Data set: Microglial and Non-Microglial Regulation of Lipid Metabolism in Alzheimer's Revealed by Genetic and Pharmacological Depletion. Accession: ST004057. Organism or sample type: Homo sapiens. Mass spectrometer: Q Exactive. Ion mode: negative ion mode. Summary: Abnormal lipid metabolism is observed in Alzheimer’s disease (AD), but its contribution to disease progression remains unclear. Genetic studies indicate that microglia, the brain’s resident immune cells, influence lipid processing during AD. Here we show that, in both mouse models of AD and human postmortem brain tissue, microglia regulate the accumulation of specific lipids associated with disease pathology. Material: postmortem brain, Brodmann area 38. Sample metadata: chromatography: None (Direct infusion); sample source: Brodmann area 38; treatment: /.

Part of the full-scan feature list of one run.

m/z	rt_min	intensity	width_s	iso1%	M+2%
915.634	0.75	3.0e5	3	-	-
699.472	0.75	3.0e5	3	-	-
771.511	0.75	2.9e5	10	-	-
594.374	0.75	2.8e5	3	77	-
811.563	0.75	2.5e5	9	-	-
817.496	0.75	2.4e5	5	-	-
779.571	0.75	2.4e5	6	-	-
734.464	0.75	2.2e5	24	-	-
564.274	0.75	2.2e5	10	-	-
835.483	0.75	2.1e5	21	-	-
678.398	0.75	2.0e5	30	-	-
593.867	0.75	1.9e5	3	-	-
721.496	0.75	1.9e5	4	-	-
869.545	0.75	1.8e5	3	-	-
581.867	0.75	1.8e5	4	-	-
688.476	0.75	1.7e5	5	-	-
700.521	0.78	1.9e5	9	-	-
762.497	0.85	2.7e5	5	-	-
918.654	0.85	2.1e5	16	-	-
874.600	0.85	2.0e5	10	-	-
595.883	0.85	1.7e5	5	-	-
792.548	0.87	2.0e5	7	-	-
834.480	0.94	3.2e5	14	-	-
749.523	0.94	1.7e5	12	-	-
580.358	0.94	1.7e5	9	-	-
819.530	0.95	2.0e5	6	-	-
841.570	0.97	3.5e5	16	-	-
748.480	1.00	5.5e5	14	-	-
841.570	1.00	2.8e5	3	-	-
792.548	1.00	1.7e5	5	-	-
764.517	1.09	1.9e5	5	-	-
760.980	1.10	3.3e5	4	-	-
728.506	1.10	2.8e5	5	-	-
711.431	1.10	2.3e5	15	-	-
901.619	1.10	2.1e5	6	-	-
593.867	1.10	1.9e5	4	-	-
678.459	1.10	1.8e5	10	-	-
572.476	1.11	1.9e5	3	-	-
904.646	1.12	4.6e5	5	-	-
866.496	1.12	4.1e5	5	-	-
921.645	1.12	3.5e5	4	-	-
841.568	1.12	3.2e5	6	-	-
762.498	1.12	3.1e5	5	-	-
746.506	1.12	2.6e5	5	-	-
699.974	1.12	2.4e5	5	82	-
780.524	1.12	2.3e5	9	-	-
843.586	1.12	1.8e5	3	-	-
673.475	1.12	1.8e5	5	-	-
885.586	1.12	1.8e5	5	-	-
885.496	1.12	1.8e5	6	-	-
854.489	1.12	1.7e5	6	-	-
766.532	1.12	1.3e6	5	-	-
572.303	1.12	9.9e5	5	33	-
774.538	1.12	8.4e5	5	-	-
592.400	1.12	8.3e5	5	-	-
790.529	1.12	8.2e5	5	-	-
791.534	1.12	8.0e5	4	-	-
919.629	1.12	3.8e5	5	-	-
628.365	1.12	3.7e5	5	39	30
776.551	1.12	3.4e5	5	65	-
807.494	1.12	3.2e5	5	-	-
564.274	1.12	3.1e5	4	-	-
700.521	1.12	2.6e5	3	28	-
792.549	1.12	2.4e5	5	60	-
602.313	1.12	2.1e5	5	-	-
730.496	1.12	2.0e5	5	-	-
749.524	1.12	2.0e5	5	-	-
795.566	1.12	2.0e5	5	-	-
587.366	1.12	1.7e5	4	-	-
744.548	1.12	1.7e5	4	-	-
742.532	1.12	1.7e5	2	-	-
772.520	1.12	1.7e5	5	-	-
595.883	1.24	2.0e5	8	-	-
811.563	1.33	2.2e5	3	-	-
749.523	1.33	1.6e5	6	-	-
607.380	1.37	2.1e5	4	-	-
894.617	1.37	1.6e5	9	-	-
762.500	1.39	1.8e5	3	-	-
693.464	1.40	1.1e7	14	38	9
888.615	1.40	4.1e6	9	59	20
857.510	1.40	3.3e6	14	-	-
808.542	1.40	3.0e6	10	47	11
680.434	1.40	2.9e6	10	-	-
779.510	1.40	2.7e6	14	-	-
790.545	1.40	2.6e6	10	16	-
906.626	1.40	1.7e6	14	-	-
745.478	1.40	1.6e6	10	-	-
902.630	1.40	1.6e6	10	54	-
747.511	1.40	1.6e6	9	-	-
884.529	1.40	1.5e6	10	-	-
833.546	1.40	1.4e6	14	65	-
725.486	1.40	1.3e6	10	83	-
882.521	1.40	1.1e6	10	-	-
816.569	1.40	1.1e6	10	-	-
932.641	1.40	9.2e5	9	55	-
794.539	1.40	8.6e5	14	-	-
905.613	1.40	8.6e5	9	-	-
917.650	1.40	8.0e5	9	23	-
709.434	1.40	7.4e5	13	-	-
892.610	1.40	7.3e5	9	54	-
712.981	1.40	7.1e5	9	104	-
601.510	1.40	6.6e5	6	-	-
881.510	1.40	6.5e5	7	-	-
740.004	1.40	6.3e5	9	50	-
862.550	1.40	6.3e5	14	-	-
918.625	1.40	6.0e5	10	-	-
774.522	1.40	5.2e5	14	-	-
822.521	1.40	5.1e5	10	60	-
575.439	1.40	4.9e5	10	-	-
867.586	1.40	4.8e5	8	-	-
747.973	1.40	4.1e5	3	-	-
586.491	1.40	4.0e5	3	-	-
682.584	1.40	3.9e5	6	53	35
914.576	1.40	3.9e5	9	-	-
911.556	1.40	3.9e5	10	-	-
846.520	1.40	3.8e5	6	55	-
714.996	1.40	3.6e5	4	-	-
841.493	1.40	3.6e5	5	-	-
876.616	1.40	3.4e5	2	-	-
851.556	1.40	3.2e5	6	-	-
908.632	1.40	3.2e5	2	-	-
834.480	1.40	3.0e5	21	-	-
915.634	1.40	3.0e5	4	-	-
762.995	1.40	3.0e5	2	-	-
795.512	1.40	3.0e5	12	-	-
734.464	1.40	2.8e5	5	-	-
865.569	1.40	2.6e5	8	-	-
784.506	1.40	2.5e5	5	-	-
796.505	1.40	2.4e5	10	-	-
905.649	1.40	2.4e5	10	-	-
880.506	1.40	2.3e5	3	-	-
605.366	1.40	2.3e5	6	-	-
822.557	1.40	2.1e5	3	54	-
678.459	1.40	2.0e5	5	-	-
874.600	1.40	2.0e5	13	-	-
758.490	1.40	1.9e5	9	-	-
892.636	1.40	1.9e5	3	-	-
885.586	1.40	1.8e5	5	-	-
844.635	1.40	1.6e5	3	-	-
619.410	1.40	2.9e6	10	69	-
737.989	1.40	1.3e6	9	134	-
749.487	1.40	1.2e6	7	81	-
723.472	1.40	8.5e5	10	-	-
837.574	1.40	8.2e5	14	-	-
748.981	1.40	7.1e5	9	-	-
751.500	1.40	4.9e5	9	43	-
806.490	1.40	4.4e5	6	-	-
728.506	1.40	4.1e5	3	-	-
711.974	1.40	4.1e5	6	-	-
887.602	1.40	3.8e5	5	-	-
710.463	1.40	3.0e5	9	-	-
699.973	1.40	2.7e5	6	-	-
817.495	1.40	2.5e5	5	-	-
878.489	1.40	2.4e5	5	-	-
581.366	1.40	2.1e5	3	-	-
562.514	1.40	1.9e5	11	-	-
930.625	1.40	1.9e5	7	65	-
893.529	1.40	1.8e5	6	-	-
846.541	1.40	1.8e5	5	57	-
781.527	1.40	1.7e5	5	-	-
701.487	1.40	1.7e5	6	55	-
820.541	1.40	1.6e5	4	69	-
826.509	1.40	1.6e5	8	-	-
606.373	1.41	3.6e5	9	-	-
871.526	1.45	2.5e5	14	-	-
790.530	1.53	9.1e5	3	-	-
791.533	1.53	8.0e5	2	-	-
794.562	1.53	5.5e5	3	-	-
751.540	1.53	5.1e5	3	-	-
762.498	1.53	2.9e5	9	-	-
700.521	1.53	2.7e5	2	-	-
764.517	1.53	2.6e5	3	48	-
777.556	1.53	2.3e5	3	-	-
673.474	1.53	1.8e5	4	-	-
749.525	1.53	1.7e5	6	-	-
780.524	1.60	2.0e5	14	-	-
565.514	1.61	1.7e5	3	-	-
700.981	1.66	2.0e5	7	-	-
810.554	1.67	3.3e5	27	-	-
915.634	1.67	2.4e5	9	-	-
843.587	1.67	1.9e5	5	-	-
587.497	1.67	2.2e5	5	-	-
941.796	1.68	1.9e5	10	-	-
834.554	1.70	9.3e5	6	-	-
920.641	1.74	6.4e5	10	49	-
688.476	1.74	2.1e5	7	-	-
618.373	1.74	2.0e5	16	-	-
834.521	1.74	6.5e7	29	54	25
678.428	1.74	3.5e7	29	39	-
885.541	1.74	3.3e7	29	54	16
788.537	1.74	2.5e7	29	49	-
838.551	1.74	1.1e7	29	-	-
786.522	1.74	6.0e6	29	49	-
778.507	1.74	5.9e6	28	-	-
848.536	1.74	5.0e6	28	57	15
824.537	1.74	3.6e6	13	-	-
812.538	1.74	2.1e6	24	48	-
814.553	1.74	1.9e6	5	41	-
904.610	1.74	1.8e6	5	-	-
858.513	1.74	1.7e6	10	25	-
600.507	1.74	1.6e6	10	-	-
916.646	1.74	1.5e6	10	-	-
863.557	1.74	1.2e6	5	-	-
724.981	1.74	1.1e6	8	-	-
736.479	1.74	1.1e6	8	106	-
866.583	1.74	8.6e5	5	-	-
758.526	1.74	8.1e5	29	-	-
913.572	1.74	7.9e5	5	-	-
748.479	1.74	7.8e5	3	-	-
780.511	1.74	7.2e5	10	-	-
886.597	1.74	7.0e5	8	-	-
723.973	1.74	6.9e5	8	-	-
750.996	1.74	6.8e5	8	75	-
785.546	1.74	5.8e5	8	-	-
735.973	1.74	5.6e5	4	-	-
830.526	1.74	5.4e5	4	-	-
681.437	1.74	5.2e5	13	-	-
711.471	1.74	4.7e5	4	75	-
791.547	1.74	4.6e5	3	-	-
761.486	1.74	4.3e5	10	-	-
841.569	1.74	4.0e5	3	-	-
795.543	1.74	3.9e5	4	-	-
803.556	1.74	3.6e5	6	-	-
728.506	1.74	3.5e5	4	-	-
795.512	1.74	3.1e5	8	-	-
620.914	1.74	3.0e5	3	-	-
819.510	1.74	3.0e5	4	-	-
798.531	1.74	2.8e5	8	-	-
700.521	1.74	2.8e5	6	-	-
605.366	1.74	2.7e5	8	-	-
734.965	1.74	2.5e5	4	-	-
760.480	1.74	2.4e5	16	-	-
974.778	1.74	2.2e5	10	-	-
934.657	1.74	2.1e5	8	-	-
902.594	1.74	2.0e5	5	-	-
782.491	1.74	2.0e5	4	-	-
595.883	1.74	2.0e5	7	-	-
855.493	1.74	2.0e5	32	-	-
698.464	1.74	1.9e5	8	-	-
758.491	1.74	1.8e5	7	-	-
879.599	1.74	1.7e5	8	65	-
770.499	1.74	1.7e5	3	-	-
826.510	1.74	1.6e5	5	-	-
843.509	1.74	1.6e5	7	-	-
852.834	1.75	2.7e5	3	-	-
722.447	1.75	2.0e5	4	-	-
835.483	1.75	1.9e5	3	-	-
581.867	1.75	1.7e5	4	68	-
768.539	1.79	1.8e5	3	-	-
781.513	1.82	1.9e5	3	-	-
594.875	1.83	2.7e5	2	-	-
576.442	1.83	1.9e5	10	-	-
747.471	1.87	3.9e5	3	-	-
841.569	1.90	3.2e5	9	-	-
885.495	1.91	1.9e5	12	-	-
893.529	1.91	1.8e5	18	-	-
834.488	1.92	2.0e5	10	-	-
605.867	1.92	1.9e5	9	-	-
795.543	1.93	4.4e5	11	-	-
876.615	1.94	2.9e5	7	-	-
953.831	1.95	1.9e5	13	-	-
737.487	1.97	1.7e6	16	-	-
840.558	1.97	1.5e6	29	26	-
739.501	1.97	1.0e6	11	-	-
900.615	1.97	3.1e5	16	-	-
860.537	1.97	3.1e5	18	-	-
592.358	1.97	2.1e5	9	60	-
700.478	1.97	2.0e5	16	-	-
741.009	1.97	2.0e5	3	-	-
770.526	1.97	1.9e5	3	46	-
572.475	1.97	1.7e5	9	-	-
773.486	1.97	1.7e5	10	99	-
879.492	1.97	1.6e5	4	-	-
861.541	1.98	6.8e5	29	-	-
682.584	1.98	3.7e5	12	-	-
715.500	1.98	2.0e5	7	-	-
617.365	1.98	2.0e5	3	65	-
820.541	1.98	1.9e5	9	-	-
772.521	2.00	5.2e5	3	-	-
573.307	2.00	2.7e5	19	-	-
770.563	2.00	2.1e5	3	-	-
778.568	2.01	1.7e6	4	56	10
792.547	2.01	5.1e5	6	62	-
744.548	2.01	4.0e5	3	42	-
686.470	2.01	4.3e6	4	46	11
790.529	2.01	3.8e6	3	53	12
766.532	2.01	3.4e6	3	52	9
591.397	2.01	3.2e6	17	33	7
774.537	2.01	3.0e6	3	54	-
750.537	2.01	2.8e6	4	53	11
794.562	2.01	1.4e6	3	45	11
833.511	2.01	1.3e6	11	-	-
748.517	2.01	1.2e6	7	49	-
726.537	2.01	1.1e6	4	47	-
762.500	2.01	8.6e5	3	52	-
746.506	2.01	7.1e5	4	-	-
747.490	2.01	6.2e5	6	25	-
810.556	2.01	6.1e5	7	59	-
764.517	2.01	5.8e5	4	54	-
700.521	2.01	5.7e5	4	52	-
746.481	2.01	5.3e5	10	-	-
730.496	2.01	4.1e5	5	63	-
742.532	2.01	4.0e5	4	61	-
753.989	2.01	3.7e5	4	72	-
710.463	2.01	3.6e5	7	-	-
797.043	2.01	3.6e5	3	78	-
722.507	2.01	3.4e5	5	35	-
716.517	2.01	3.1e5	5	-	-
673.475	2.01	3.0e5	8	39	-
701.506	2.01	2.9e5	8	-	-
728.554	2.01	2.2e5	6	-	-
783.532	2.01	2.2e5	5	-	-
818.562	2.01	2.0e5	3	-	-
821.547	2.01	2.0e5	8	-	-
822.594	2.01	1.7e5	4	-	-
839.555	2.02	5.3e6	29	-	-
883.525	2.02	3.3e6	29	-	-
832.542	2.02	2.9e6	28	-	-
909.541	2.02	1.4e6	16	47	-
852.567	2.02	1.2e6	16	-	-
784.542	2.02	1.2e6	29	-	-
834.554	2.02	1.1e6	16	58	-
806.526	2.02	1.1e6	16	-	-
572.303	2.02	9.6e5	12	-	-
907.629	2.02	9.6e5	18	-	-
832.507	2.02	9.1e5	29	-	-
773.526	2.02	8.5e5	13	-	-
865.494	2.02	8.0e5	15	-	-
804.510	2.02	8.0e5	18	-	-
712.479	2.02	7.8e5	16	-	-
761.509	2.02	7.7e5	16	-	-
800.537	2.02	6.0e5	18	-	-
817.572	2.02	5.5e5	16	-	-
818.526	2.02	5.2e5	16	-	-
761.988	2.02	5.0e5	10	51	-
809.510	2.02	4.3e5	16	-	-
595.381	2.02	3.4e5	13	-	-
699.471	2.02	3.4e5	7	-	-
842.584	2.02	3.3e5	14	49	-
628.365	2.02	3.1e5	21	-	-
740.506	2.02	2.9e5	9	-	-
912.560	2.02	2.3e5	6	-	-
822.555	2.02	2.3e5	3	-	-
781.528	2.02	2.2e5	3	-	-
901.618	2.02	2.2e5	5	-	-
782.528	2.02	2.2e5	25	-	-
678.459	2.02	2.2e5	11	-	-
658.376	2.02	2.1e5	12	-	-
593.868	2.02	2.0e5	9	-	-
782.491	2.02	2.0e5	14	-	-
745.495	2.02	2.0e5	16	-	-
696.473	2.02	2.0e5	16	-	-
790.545	2.03	2.4e6	6	-	-
728.005	2.03	7.9e5	4	-	-
714.492	2.03	4.2e5	6	71	-
904.646	2.03	4.2e5	16	-	-
786.559	2.03	3.9e5	39	53	-
628.538	2.03	3.5e5	6	-	-
974.778	2.03	2.9e5	4	-	-
722.463	2.03	2.5e5	8	106	-
784.507	2.03	2.3e5	6	55	-
854.573	2.03	2.2e5	14	-	-
678.398	2.03	2.0e5	18	-	-
850.514	2.03	1.9e5	6	-	-
856.503	2.03	1.8e5	5	-	-
581.366	2.03	1.8e5	8	69	-
880.506	2.03	1.7e5	4	-	-
735.472	2.04	7.1e5	21	-	-
914.630	2.04	4.9e5	13	-	-
760.980	2.04	4.1e5	4	-	-
851.556	2.04	3.4e5	13	-	-
775.525	2.04	2.8e5	4	-	-
869.546	2.04	1.7e5	7	-	-
885.496	2.04	1.7e5	5	-	-
593.366	2.05	2.5e5	6	-	-
816.525	2.05	1.7e5	23	-	-
791.548	2.06	3.2e5	9	-	-
887.839	2.06	1.8e5	12	-	-
753.487	2.11	1.8e5	6	-	-
595.883	2.14	2.3e5	7	-	-
781.513	2.14	1.8e5	3	-	-
710.966	2.15	3.4e5	3	-	-
792.547	2.15	2.8e5	6	-	-
821.527	2.15	2.4e5	5	-	-
602.314	2.15	2.2e5	5	-	-
892.525	2.16	3.4e5	30	-	-
700.981	2.16	2.2e5	5	-	-
810.558	2.22	3.4e5	5	-	-
834.480	2.22	3.0e5	17	-	-
784.507	2.22	1.8e5	7	-	-
678.458	2.22	1.7e5	13	-	-
885.586	2.22	1.7e5	8	-	-
770.524	2.22	1.6e5	10	36	-
753.989	2.23	4.6e5	2	-	-
810.556	2.23	3.5e5	15	-	-
790.529	2.25	2.5e6	3	-	-
772.521	2.25	4.0e5	3	-	-
744.548	2.25	2.8e5	3	-	-
731.498	2.25	2.1e5	4	-	-
743.536	2.25	1.6e5	6	-	-
